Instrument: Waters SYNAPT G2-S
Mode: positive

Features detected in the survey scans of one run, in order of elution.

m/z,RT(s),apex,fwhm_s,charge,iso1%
100.950,345,2.1e2,9,-,-
154.976,345,1.7e2,11,-,-
138.960,345,1.4e2,8,-,-
181.104,345,1.8e2,6,-,-
168.949,345,1.3e2,6,-,-
173.044,346,1.6e2,5,-,-
201.105,346,2.8e2,10,-,-
172.973,346,2.1e2,12,-,-
268.910,347,2.3e2,10,-,-
174.143,347,1.7e2,9,-,-
192.936,347,2.0e2,10,-,-
179.057,347,1.8e2,7,-,-
190.932,348,2.0e2,4,-,-
157.997,348,1.5e2,6,-,-
89.933,348,1.1e2,3,-,-
313.907,348,1.5e2,4,-,-
183.107,349,3.7e2,5,-,-
133.921,349,1.9e2,7,-,-
214.139,349,1.6e2,3,-,-
194.113,349,5.2e2,5,-,-
94.958,349,3.0e2,9,-,-
131.924,349,3.0e2,8,-,-
97.984,349,1.8e2,4,-,-
114.963,350,3.8e2,7,-,-
170.090,350,2.9e2,7,-,-
145.029,350,2.2e2,8,-,-
281.099,350,1.8e2,5,-,-
131.943,350,1.4e2,4,-,-
229.101,353,3.0e2,4,-,-
321.134,353,2.9e2,7,-,-
140.995,353,2.7e2,8,-,-
96.965,353,1.0e2,6,-,-
125.100,353,9.2e1,6,-,-
116.969,353,3.1e2,22,-,-
215.084,353,3.0e2,3,-,-
328.238,353,2.3e2,8,-,-
98.978,353,1.5e2,7,-,-
111.962,353,3.1e2,4,-,-
90.970,353,2.2e2,9,-,-
161.089,353,1.6e2,5,-,-
279.862,353,1.4e2,5,-,-
202.106,353,7.8e1,5,-,-
229.137,354,2.3e2,6,-,-
112.962,354,1.7e2,5,-,-
133.080,354,1.6e2,9,-,-
260.936,354,1.4e2,5,-,-
114.084,355,4.4e2,6,-,-
89.933,355,2.2e2,7,-,-
114.966,356,2.3e2,7,-,-
172.128,356,2.2e2,7,-,-
209.924,356,1.5e2,8,-,-
149.091,356,1.4e2,5,-,-
219.050,357,4.8e2,8,-,-
209.075,357,1.3e2,4,-,-
293.110,357,2.2e2,6,-,-
208.938,357,1.5e2,6,-,-
98.965,357,1.1e2,3,-,-
157.997,358,3.0e2,2,-,-
166.955,358,2.8e2,6,-,-
187.091,358,1.8e2,7,-,-
172.971,358,1.7e2,3,-,-
207.983,358,1.7e2,6,-,-
220.930,358,1.3e2,5,-,-
261.129,358,4.6e2,3,-,-
190.929,358,4.6e2,5,-,-
97.955,358,2.5e2,4,-,-
213.105,358,2.4e2,2,-,-
255.081,358,2.0e2,3,-,-
187.123,358,2.0e2,4,-,-
131.997,358,1.1e2,5,-,-
214.137,359,3.1e2,4,-,-
124.081,359,1.9e2,7,-,-
101.957,359,1.2e2,6,-,-
199.176,359,3.4e2,4,-,-
173.043,359,2.8e2,3,-,-
199.143,359,2.0e2,21,-,-
122.053,359,1.9e2,6,-,-
114.958,360,1.8e2,20,-,-
302.078,360,1.1e2,3,-,-
197.123,360,3.0e2,3,-,-
201.105,360,2.0e2,4,-,-
131.944,360,1.2e2,9,-,-
99.961,361,2.9e2,3,-,-
114.085,361,2.5e2,10,-,-
247.890,361,2.3e2,3,-,-
215.123,361,2.1e2,8,-,-
161.090,361,2.0e2,13,-,-
151.915,361,1.8e2,3,-,-
90.970,361,1.4e2,8,-,-
236.935,361,2.7e2,6,-,-
209.923,361,2.2e2,6,-,-
116.968,361,4.0e2,8,-,-
101.933,361,2.0e2,5,-,-
130.059,361,1.9e2,2,-,-
301.076,362,4.4e2,14,-,-
127.973,362,3.9e2,4,-,-
192.935,362,3.0e2,6,-,-
268.907,362,2.7e2,8,-,-
187.121,362,1.1e2,11,-,-
135.073,363,1.7e2,8,-,-
